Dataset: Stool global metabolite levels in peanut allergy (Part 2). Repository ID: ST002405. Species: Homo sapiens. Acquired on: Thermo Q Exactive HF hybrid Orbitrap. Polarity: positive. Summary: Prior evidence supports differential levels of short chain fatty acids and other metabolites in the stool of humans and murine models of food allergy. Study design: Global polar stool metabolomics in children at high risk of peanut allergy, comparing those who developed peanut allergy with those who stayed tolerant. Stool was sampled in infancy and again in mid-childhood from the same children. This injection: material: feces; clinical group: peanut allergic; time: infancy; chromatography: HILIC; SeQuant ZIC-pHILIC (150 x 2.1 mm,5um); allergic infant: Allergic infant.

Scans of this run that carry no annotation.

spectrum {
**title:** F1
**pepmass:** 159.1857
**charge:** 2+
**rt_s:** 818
142.1229 676;
103.1235 52;
86.0971 999;
86.0608 106;
74.0609 24;
69.0707 65;
57.0344 48
}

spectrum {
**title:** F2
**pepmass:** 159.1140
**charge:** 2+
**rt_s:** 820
142.1228 602;
103.1235 42;
86.0971 999;
86.0607 106;
74.0609 26;
69.0707 72;
57.0344 51
}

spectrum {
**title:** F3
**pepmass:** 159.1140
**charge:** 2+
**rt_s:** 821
142.1228 632;
103.1235 47;
86.0971 999;
86.0607 108;
74.0609 24;
69.0707 71;
57.0344 55
}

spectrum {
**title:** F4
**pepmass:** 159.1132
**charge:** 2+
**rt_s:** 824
142.1228 541;
103.1236 43;
86.0971 999;
86.0608 105;
74.0608 28;
69.0707 81;
57.0344 60
}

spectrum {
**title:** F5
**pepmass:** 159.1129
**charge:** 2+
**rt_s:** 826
142.1227 679;
103.1234 53;
86.0971 999;
86.0607 120;
74.0608 21;
69.0707 65;
57.0343 57
}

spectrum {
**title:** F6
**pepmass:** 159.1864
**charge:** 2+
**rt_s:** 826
142.1228 522;
103.1236 37;
86.0971 999;
86.0608 89;
74.0609 33;
69.0707 82;
57.0343 68
}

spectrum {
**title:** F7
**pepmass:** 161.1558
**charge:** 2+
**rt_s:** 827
161.1552 999;
144.1286 607;
144.1020 40;
143.1263 41;
126.0918 32;
88.1035 269;
88.0658 34;
87.1003 411;
87.0637 47;
86.0971 541;
86.0608 30;
84.0814 110;
70.0740 33;
69.0707 48
}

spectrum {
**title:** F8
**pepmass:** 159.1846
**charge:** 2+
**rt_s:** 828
142.1228 713;
103.1234 53;
86.0971 999;
86.0608 121;
74.0608 31;
69.0706 61;
57.0344 45
}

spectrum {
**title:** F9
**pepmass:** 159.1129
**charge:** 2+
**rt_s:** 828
142.1228 601;
103.1235 52;
86.0971 999;
86.0607 105;
74.0608 27;
69.0707 73;
57.0344 55
}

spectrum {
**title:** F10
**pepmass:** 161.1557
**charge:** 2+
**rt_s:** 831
161.1552 999;
144.1289 629;
144.1033 59;
143.1262 42;
104.1271 27;
88.1035 243;
88.0976 36;
88.0648 52;
87.1004 405;
87.0642 47;
86.0971 533;
84.0814 97;
70.0741 35;
69.0707 41
}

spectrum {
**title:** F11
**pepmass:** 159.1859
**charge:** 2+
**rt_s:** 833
142.1228 582;
103.1235 41;
86.0971 999;
86.0607 96;
74.0608 30;
69.0707 83;
57.0344 55
}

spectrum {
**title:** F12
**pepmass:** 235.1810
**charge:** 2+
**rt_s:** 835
235.1808 481;
86.0971 999;
58.0660 62
}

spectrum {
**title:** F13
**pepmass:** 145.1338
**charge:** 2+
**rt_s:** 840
145.1336 340;
128.1072 999;
90.2247 25;
86.2932 23;
86.0607 99;
82.5055 31;
82.4983 21;
82.3898 22;
78.9550 23;
78.9493 24;
78.9409 23;
75.5557 22;
74.0609 24;
72.0816 568
}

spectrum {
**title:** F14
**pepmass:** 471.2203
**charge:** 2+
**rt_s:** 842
471.2188 999;
453.2078 64;
435.1964 57;
417.1854 38;
369.1663 43;
290.1241 41;
274.1280 38;
246.1340 67;
230.1386 47;
212.1283 80;
164.1070 59;
98.0970 59;
84.0814 148;
81.0341 47
}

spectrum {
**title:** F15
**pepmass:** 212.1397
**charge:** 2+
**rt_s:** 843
212.1393 335;
195.1130 999;
167.1181 45;
125.0712 89;
123.0114 58;
122.0970 36;
98.0607 109;
90.0920 54;
88.0762 30;
72.0816 69;
70.0660 175;
59.0497 24;
58.0660 89
}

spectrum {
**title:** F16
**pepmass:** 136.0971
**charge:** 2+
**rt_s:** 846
136.0969 999;
118.0867 318;
101.0601 208;
100.0758 232;
96.2249 43;
86.2006 39;
83.0499 220;
82.0656 141;
78.9822 44;
78.8950 43;
60.0452 233;
57.0343 160;
56.0502 155;
55.0550 315
}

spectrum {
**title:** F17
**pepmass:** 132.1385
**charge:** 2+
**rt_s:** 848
132.1385 999;
121.7858 19;
107.8788 16;
86.0969 109;
79.5072 16;
79.4856 20;
79.4593 18;
79.4288 17;
76.1406 16;
76.1044 16;
73.0657 143;
70.6978 16;
60.0816 409;
55.0551 205
}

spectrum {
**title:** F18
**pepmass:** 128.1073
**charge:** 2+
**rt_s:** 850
128.1072 999;
96.2261 10;
86.0607 216;
85.3784 10;
85.3656 14;
82.0657 13;
81.6155 11;
78.1609 10;
78.1181 10;
77.9437 14;
74.0608 70;
72.0815 150;
57.0344 74;
55.0551 62
}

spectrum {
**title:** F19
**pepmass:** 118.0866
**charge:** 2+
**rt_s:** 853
118.0870 378;
107.8750 54;
101.0602 999;
100.0758 324;
83.0499 181;
82.0659 82;
75.3741 56;
75.3428 48;
75.3094 50;
72.2052 52;
72.0816 659;
59.0501 91;
56.0504 366;
55.0551 552
}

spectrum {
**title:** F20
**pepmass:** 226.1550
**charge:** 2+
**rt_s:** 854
226.1551 999;
209.1286 675;
181.1337 16;
154.0738 77;
153.0660 15;
125.0712 175;
112.0758 15;
98.0604 19;
84.0815 101;
70.0659 301;
67.0548 12
}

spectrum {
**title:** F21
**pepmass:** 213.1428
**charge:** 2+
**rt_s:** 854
213.1425 309;
196.1163 999;
195.1131 34;
168.1216 44;
126.0748 63;
125.0711 42;
123.1000 28;
99.0639 49;
98.0606 57;
71.0693 79;
70.0659 131
}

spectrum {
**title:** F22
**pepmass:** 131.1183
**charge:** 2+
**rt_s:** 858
145.4408 24;
114.0917 999;
109.8095 24;
96.2256 25;
86.0606 39;
85.3185 32;
81.5097 30;
78.1754 23;
78.0346 30;
78.0164 23;
77.9431 37;
70.6947 25;
57.0345 28;
54.1273 29
}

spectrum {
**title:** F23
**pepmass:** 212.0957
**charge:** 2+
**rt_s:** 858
212.0951 133;
195.1130 999;
167.1180 61;
154.0739 15;
125.0712 111;
122.0967 36;
98.0606 138;
70.0659 225
}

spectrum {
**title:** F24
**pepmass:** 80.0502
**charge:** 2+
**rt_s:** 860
80.0502 999;
53.0395 14
}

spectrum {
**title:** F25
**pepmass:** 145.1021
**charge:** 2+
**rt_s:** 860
128.1072 999;
86.0607 116;
74.0609 31;
72.0816 573;
57.0344 61
}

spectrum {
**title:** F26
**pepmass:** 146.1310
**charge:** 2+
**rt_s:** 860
129.1107 999;
128.1073 56;
87.0639 67;
86.0608 52;
74.0607 23;
73.0848 296;
72.0816 273;
58.0377 28;
57.0343 37
}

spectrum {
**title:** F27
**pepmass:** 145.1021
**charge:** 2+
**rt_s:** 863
128.1073 999;
86.0607 106;
74.0608 22;
72.0816 549;
57.0344 55
}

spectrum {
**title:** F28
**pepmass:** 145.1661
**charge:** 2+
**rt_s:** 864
128.1072 999;
86.0607 100;
78.9278 11;
74.0607 19;
72.0816 421;
57.0344 39
}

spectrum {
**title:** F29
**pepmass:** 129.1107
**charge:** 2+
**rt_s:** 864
129.1108 999;
121.7921 15;
87.0640 118;
86.0607 101;
78.3003 15;
75.0642 18;
75.0442 17;
74.0609 45;
73.0849 95;
72.0815 54;
58.0378 43;
57.0344 60;
56.0585 24;
55.0553 42
}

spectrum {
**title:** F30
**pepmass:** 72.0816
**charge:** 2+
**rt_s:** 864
78.2016 7;
72.0816 999;
58.9356 5;
55.0550 13
}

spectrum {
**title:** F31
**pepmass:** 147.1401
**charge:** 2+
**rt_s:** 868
153.4250 44;
153.4129 29;
147.1395 366;
131.5328 28;
130.1130 999;
99.1098 30;
88.0648 35;
78.7758 36;
78.7370 34;
75.4228 34;
74.0881 106;
73.0850 236;
72.0816 372;
59.0387 31
}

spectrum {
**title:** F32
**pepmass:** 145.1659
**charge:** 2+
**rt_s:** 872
128.1072 999;
86.0971 24;
86.0607 103;
74.0608 22;
72.0816 565;
57.0344 56;
55.0552 11
}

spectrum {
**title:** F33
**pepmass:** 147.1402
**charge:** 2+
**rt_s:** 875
147.1391 320;
130.1131 999;
129.1108 95;
121.7908 25;
110.9285 24;
88.0649 41;
87.0639 45;
86.3685 26;
86.0970 34;
79.6197 25;
79.4323 28;
74.0882 115;
73.0849 226;
72.0816 315
}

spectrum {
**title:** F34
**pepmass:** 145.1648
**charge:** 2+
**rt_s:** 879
128.1072 999;
86.2972 11;
86.0970 151;
86.0608 97;
72.0816 441;
72.0452 23;
57.0345 43
}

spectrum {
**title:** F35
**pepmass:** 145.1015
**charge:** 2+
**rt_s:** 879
128.1072 999;
86.0971 171;
86.0607 118;
74.0609 26;
72.0816 473;
72.0452 11;
69.0706 10;
57.0343 55
}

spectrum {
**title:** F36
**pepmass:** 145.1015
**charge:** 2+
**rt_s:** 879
128.1073 999;
86.0971 157;
86.0608 98;
74.0609 22;
72.0816 473;
72.0451 20;
69.0707 20;
57.0344 48;
55.0551 14
}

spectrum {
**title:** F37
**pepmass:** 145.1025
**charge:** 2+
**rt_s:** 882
128.1072 999;
86.0971 318;
86.0607 79;
74.0609 19;
72.0816 396;
72.0453 42;
69.0708 38;
60.0453 10;
57.0343 42
}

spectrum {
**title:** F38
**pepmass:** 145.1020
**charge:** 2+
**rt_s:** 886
128.1072 999;
86.3651 10;
86.0971 662;
86.0609 48;
79.1340 11;
75.7637 10;
72.0816 223;
72.0452 79;
69.0707 76;
60.0452 36;
57.0344 15
}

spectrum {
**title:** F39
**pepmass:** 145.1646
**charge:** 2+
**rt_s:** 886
154.2555 18;
128.1072 968;
86.8959 16;
86.0971 999;
86.0606 47;
77.9377 16;
74.0609 20;
73.0537 15;
72.0816 418;
72.0452 94;
69.0707 160;
60.0453 59;
58.9321 17;
57.0344 43
}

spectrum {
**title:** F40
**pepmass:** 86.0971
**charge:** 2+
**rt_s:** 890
86.0971 999;
69.0707 101
}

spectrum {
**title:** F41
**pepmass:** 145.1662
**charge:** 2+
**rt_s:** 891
128.1072 999;
103.1236 16;
86.0971 926;
86.0606 12;
72.0816 78;
72.0452 154;
69.0707 101;
60.0453 44
}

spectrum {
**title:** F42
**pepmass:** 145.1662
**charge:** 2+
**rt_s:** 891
128.1073 999;
103.1234 12;
86.0971 886;
86.0608 20;
72.0816 83;
72.0452 128;
69.0706 96;
60.0454 39
}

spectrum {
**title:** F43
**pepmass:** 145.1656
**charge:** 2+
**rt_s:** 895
128.1073 950;
86.0971 999;
72.0815 32;
72.0452 157;
69.0707 106;
60.0453 48
}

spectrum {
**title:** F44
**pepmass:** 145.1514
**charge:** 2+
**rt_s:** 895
128.1072 747;
103.1234 18;
86.0971 999;
86.0609 10;
72.0816 36;
72.0452 122;
69.0707 138;
60.0452 62
}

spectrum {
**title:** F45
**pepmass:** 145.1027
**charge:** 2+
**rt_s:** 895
128.1072 873;
103.1233 21;
86.0971 999;
72.0816 38;
72.0452 147;
69.0707 114;
60.0453 57
}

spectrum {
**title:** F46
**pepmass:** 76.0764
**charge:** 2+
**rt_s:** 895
86.2273 15;
82.4757 14;
82.4692 17;
78.9534 16;
78.9279 17;
78.9220 17;
76.0765 95;
72.5093 16;
72.4918 14;
72.4861 14;
72.4813 20;
69.5531 19;
66.7757 14;
58.0660 999
}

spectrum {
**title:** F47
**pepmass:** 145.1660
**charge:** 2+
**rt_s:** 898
128.1072 994;
103.1235 25;
94.7966 12;
86.3658 11;
86.0971 999;
82.5853 10;
79.0354 15;
72.0816 11;
72.0452 175;
69.0706 72;
60.0452 39
}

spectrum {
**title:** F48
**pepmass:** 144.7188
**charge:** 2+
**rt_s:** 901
128.1073 730;
103.1235 18;
86.0972 999;
72.0816 17;
72.0452 83;
69.0707 129;
60.0453 56
}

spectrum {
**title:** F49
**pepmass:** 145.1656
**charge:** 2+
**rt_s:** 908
128.1072 788;
103.1231 13;
96.2273 12;
86.0971 999;
72.0452 165;
69.0706 97;
60.0453 45
}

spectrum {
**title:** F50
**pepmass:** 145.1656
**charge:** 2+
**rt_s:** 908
128.1073 701;
103.1234 21;
86.0971 999;
72.0452 124;
69.0707 127;
60.0452 57
}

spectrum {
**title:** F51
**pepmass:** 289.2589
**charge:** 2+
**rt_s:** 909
145.1337 999;
128.1069 51;
86.0971 191;
72.0452 10;
69.0706 33
}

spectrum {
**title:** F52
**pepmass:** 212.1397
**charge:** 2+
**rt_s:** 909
212.1394 290;
195.1130 999;
167.1182 51;
125.0712 87;
122.0968 25;
98.0606 83;
72.0815 13;
70.0659 163;
58.0660 17
}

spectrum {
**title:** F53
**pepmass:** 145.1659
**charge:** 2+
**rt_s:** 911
128.1072 655;
86.0971 999;
72.0452 125;
69.0706 139;
60.0453 69
}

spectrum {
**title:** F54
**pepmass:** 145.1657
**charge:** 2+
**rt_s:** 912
128.1072 805;
86.0971 999;
72.0452 144;
69.0707 112;
60.0453 68
}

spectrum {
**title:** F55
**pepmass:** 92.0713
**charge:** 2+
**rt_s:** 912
92.0713 999;
90.5431 27;
86.4764 26;
79.1168 38;
75.7876 31;
74.0608 895;
72.6640 40;
72.6424 26;
70.6986 26;
69.7391 25;
69.7249 27;
67.0146 25;
57.0345 36;
56.0504 731
}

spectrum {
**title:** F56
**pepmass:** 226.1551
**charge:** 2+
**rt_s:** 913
226.1552 999;
209.1287 796;
181.1339 9;
154.0739 93;
153.0658 9;
125.0713 219;
112.0765 9;
98.0606 16;
84.0815 116;
79.5847 9;
70.0660 345;
67.0550 18
}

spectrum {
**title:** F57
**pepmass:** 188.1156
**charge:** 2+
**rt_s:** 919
246.1815 291;
228.1707 276;
188.1158 799;
183.1494 447;
179.1104 248;
169.0971 196;
165.1130 999;
156.1077 309;
133.5970 500;
130.0500 236;
117.1025 256;
102.0555 544;
100.5920 328;
84.0451 715
}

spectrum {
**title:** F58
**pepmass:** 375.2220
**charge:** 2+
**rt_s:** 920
375.2240 999;
246.1805 13;
228.1705 43;
187.1082 10;
169.0974 54;
127.0868 11;
117.1026 119;
100.0762 142;
85.0530 14;
84.0815 50;
82.0658 26;
60.0816 25;
59.0738 23;
58.0660 86
}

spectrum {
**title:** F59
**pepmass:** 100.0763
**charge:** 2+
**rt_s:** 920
107.8803 11;
100.0762 999;
85.3621 11;
85.2792 9;
83.0860 12;
82.0658 26;
81.6122 10;
81.5597 11;
78.1038 12;
72.0814 9;
72.0452 82;
58.0661 26;
56.0504 48;
55.0552 11
}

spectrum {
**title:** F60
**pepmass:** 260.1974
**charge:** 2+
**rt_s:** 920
260.1970 861;
242.1855 16;
171.1493 535;
153.1235 14;
144.1020 999;
100.0762 439;
84.0815 670;
78.9087 13;
78.9033 13;
78.8167 13;
77.9421 14;
77.7894 13;
72.0453 47;
58.0661 35
}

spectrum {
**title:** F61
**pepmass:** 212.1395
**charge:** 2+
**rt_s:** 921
212.1395 291;
195.1130 999;
167.1180 37;
154.0733 16;
125.0712 99;
123.0111 23;
122.0965 31;
98.0606 116;
90.0917 18;
88.0762 14;
72.0816 37;
70.0660 182;
58.0660 50
}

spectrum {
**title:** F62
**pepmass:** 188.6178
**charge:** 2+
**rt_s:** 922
247.1844 181;
229.1737 241;
188.6173 976;
184.1528 270;
179.6123 270;
165.6146 999;
156.6092 274;
134.0987 581;
130.0503 184;
117.1027 170;
102.0553 465;
101.0939 222;
85.0485 181;
84.0450 528
}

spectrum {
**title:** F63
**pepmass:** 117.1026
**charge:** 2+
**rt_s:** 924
117.1025 26;
100.0762 999;
72.0453 61;
58.0660 38
}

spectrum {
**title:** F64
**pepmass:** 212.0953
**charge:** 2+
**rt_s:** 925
212.0951 999;
195.1129 787;
167.1177 40;
154.0739 13;
125.0711 89;
123.0112 31;
122.0966 22;
98.0605 86;
90.0921 29;
88.0763 22;
72.0815 43;
70.0659 150;
58.0660 57
}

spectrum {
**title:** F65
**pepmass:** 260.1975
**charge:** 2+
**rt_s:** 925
260.1969 864;
251.1500 18;
242.1868 18;
184.4889 15;
171.1493 610;
154.0285 13;
144.1020 999;
107.8835 14;
100.0762 449;
84.0815 767;
79.0903 14;
72.0451 18;
58.0660 15;
54.1280 14
}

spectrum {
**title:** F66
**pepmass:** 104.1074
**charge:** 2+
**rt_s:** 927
104.1075 999;
60.0816 216;
59.0738 9;
58.0660 28
}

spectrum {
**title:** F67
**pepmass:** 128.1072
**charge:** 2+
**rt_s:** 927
128.1072 999;
96.2305 9;
94.0236 10;
89.6987 9;
86.0970 669;
86.0605 31;
82.0657 33;
81.9933 8;
78.3290 11;
72.0815 14;
72.0452 178;
69.0706 431;
60.0452 129;
55.0550 10
}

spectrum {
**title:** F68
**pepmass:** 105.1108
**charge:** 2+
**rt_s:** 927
105.1109 999;
96.2312 6;
90.0765 5;
78.7568 5;
78.7236 6;
78.6763 6;
72.2810 6;
72.2603 6;
69.3910 7;
61.0849 142;
60.0816 85;
59.0695 6;
58.9403 5;
58.0661 10
}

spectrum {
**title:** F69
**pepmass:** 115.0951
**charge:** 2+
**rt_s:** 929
115.0952 999;
78.8789 12;
78.7974 12;
77.9432 16;
75.5049 13;
73.0848 158;
73.0486 85;
72.0816 75;
72.0452 79;
61.0485 35;
60.0452 61;
58.9350 13;
56.0585 65;
55.0551 21
}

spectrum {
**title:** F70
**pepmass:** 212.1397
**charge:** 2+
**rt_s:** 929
212.1394 277;
195.1129 999;
167.1179 37;
125.0709 81;
123.0113 42;
122.0963 27;
98.0605 103;
90.0917 32;
88.0762 18;
72.0815 51;
70.0659 160;
58.0660 44
}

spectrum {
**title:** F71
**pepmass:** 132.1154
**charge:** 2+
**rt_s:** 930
115.0952 999;
114.0918 59;
73.0849 378;
73.0484 50;
72.0816 229;
72.0452 57;
60.0451 18
}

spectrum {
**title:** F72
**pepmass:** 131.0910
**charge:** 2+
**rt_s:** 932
114.0917 999;
72.0815 537;
72.0452 89;
60.0453 23;
55.0551 16
}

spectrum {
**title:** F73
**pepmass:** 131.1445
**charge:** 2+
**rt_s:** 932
114.0917 999;
72.0816 524;
72.0453 100;
60.0452 24;
55.0551 10
}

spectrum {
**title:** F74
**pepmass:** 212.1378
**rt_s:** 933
212.1395 399;
195.1129 999;
168.0692 39;
167.1181 128;
125.0715 91;
123.0114 87;
98.0604 86;
90.0919 73;
88.0763 13;
76.2999 11;
72.0815 67;
70.0659 77;
59.0500 11;
58.0659 18
}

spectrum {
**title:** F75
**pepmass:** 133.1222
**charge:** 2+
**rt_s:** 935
154.0515 31;
133.1239 271;
116.0971 999;
115.0954 79;
82.6889 22;
79.2393 26;
79.1841 25;
75.9026 30;
74.0882 139;
74.0497 79;
73.0849 256;
73.0485 26;
72.0815 549;
64.4168 29
}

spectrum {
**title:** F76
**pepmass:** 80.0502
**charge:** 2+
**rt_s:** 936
80.0502 999;
53.0395 17
}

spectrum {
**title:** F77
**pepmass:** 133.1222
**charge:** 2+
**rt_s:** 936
133.1238 220;
116.0971 999;
115.0953 82;
79.1242 19;
78.9828 26;
77.9430 18;
74.0882 82;
74.0819 19;
74.0493 54;
73.0850 214;
73.0484 25;
72.5441 20;
72.0816 500;
70.6982 18
}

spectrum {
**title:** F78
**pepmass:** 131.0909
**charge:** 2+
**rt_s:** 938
114.0917 999;
72.0816 587;
72.0452 101;
60.0452 26;
55.0552 21
}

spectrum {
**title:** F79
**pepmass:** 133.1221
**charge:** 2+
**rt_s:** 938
133.1236 251;
116.0973 999;
115.0948 78;
86.4400 22;
86.3601 16;
82.5709 16;
77.9486 19;
75.6942 19;
74.0882 150;
74.0493 74;
73.0849 217;
73.0485 40;
72.0816 420;
70.7013 15
}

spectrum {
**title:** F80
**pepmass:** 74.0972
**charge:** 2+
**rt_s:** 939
90.4845 6;
86.3674 6;
86.2354 7;
82.4202 6;
78.8733 7;
78.8539 6;
78.8383 6;
77.9444 7;
74.0972 999;
72.4166 6;
72.4117 6;
70.6969 6;
58.2803 6;
56.0503 19
}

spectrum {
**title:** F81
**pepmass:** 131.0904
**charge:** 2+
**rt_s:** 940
114.0917 999;
72.0815 485;
72.0452 105;
60.0452 23;
55.0551 14
}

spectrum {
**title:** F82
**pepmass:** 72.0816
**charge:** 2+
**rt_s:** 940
72.0816 999;
55.0551 11
}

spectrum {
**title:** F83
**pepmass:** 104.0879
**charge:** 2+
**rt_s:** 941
60.0816 999;
59.0737 39;
58.0660 122
}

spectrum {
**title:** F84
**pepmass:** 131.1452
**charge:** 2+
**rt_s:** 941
114.0918 999;
72.0816 455;
72.0452 94;
60.0453 21;
55.0551 15
}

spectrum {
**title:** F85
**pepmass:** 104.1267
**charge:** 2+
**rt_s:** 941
60.0816 999;
59.0737 42;
58.0660 109
}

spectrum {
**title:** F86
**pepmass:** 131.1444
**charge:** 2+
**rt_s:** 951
114.0918 999;
72.0816 570;
72.0452 103;
60.0453 30;
55.0553 21
}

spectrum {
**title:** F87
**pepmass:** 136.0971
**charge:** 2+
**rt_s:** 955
136.0970 999;
118.0864 430;
101.0604 158;
100.0767 258;
86.3673 43;
83.0500 211;
82.0660 165;
79.5946 44;
79.5778 48;
79.5591 47;
60.0453 254;
57.0345 202;
56.0505 135;
55.0551 243
}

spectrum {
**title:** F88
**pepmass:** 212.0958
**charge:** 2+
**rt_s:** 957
212.0952 999;
195.1130 210;
168.0688 12;
167.1176 13;
125.0711 22;
123.0115 28;
98.0604 15;
90.0918 25;
88.0763 15;
72.0816 40;
70.0660 45;
58.0660 65
}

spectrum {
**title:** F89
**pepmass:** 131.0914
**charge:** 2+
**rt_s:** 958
114.0917 999;
72.0815 591;
72.0452 116;
60.0453 29;
55.0552 11
}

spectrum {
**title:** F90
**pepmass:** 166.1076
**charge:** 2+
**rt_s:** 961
166.1075 999;
148.0969 385;
131.0704 87;
130.0863 78;
113.0601 203;
112.0761 66;
95.0497 135;
87.0445 61;
85.0655 119;
83.0498 47;
71.0500 154;
69.0342 61;
67.0551 271;
56.0503 121
}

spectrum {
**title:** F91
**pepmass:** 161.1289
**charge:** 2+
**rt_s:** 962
161.1285 245;
144.1020 763;
143.1180 999;
126.0915 636;
114.0917 25;
102.0918 446;
88.0398 46;
86.0969 23;
85.6185 19;
85.0654 253;
84.0814 732;
67.0549 123;
60.0453 47;
56.0504 67
}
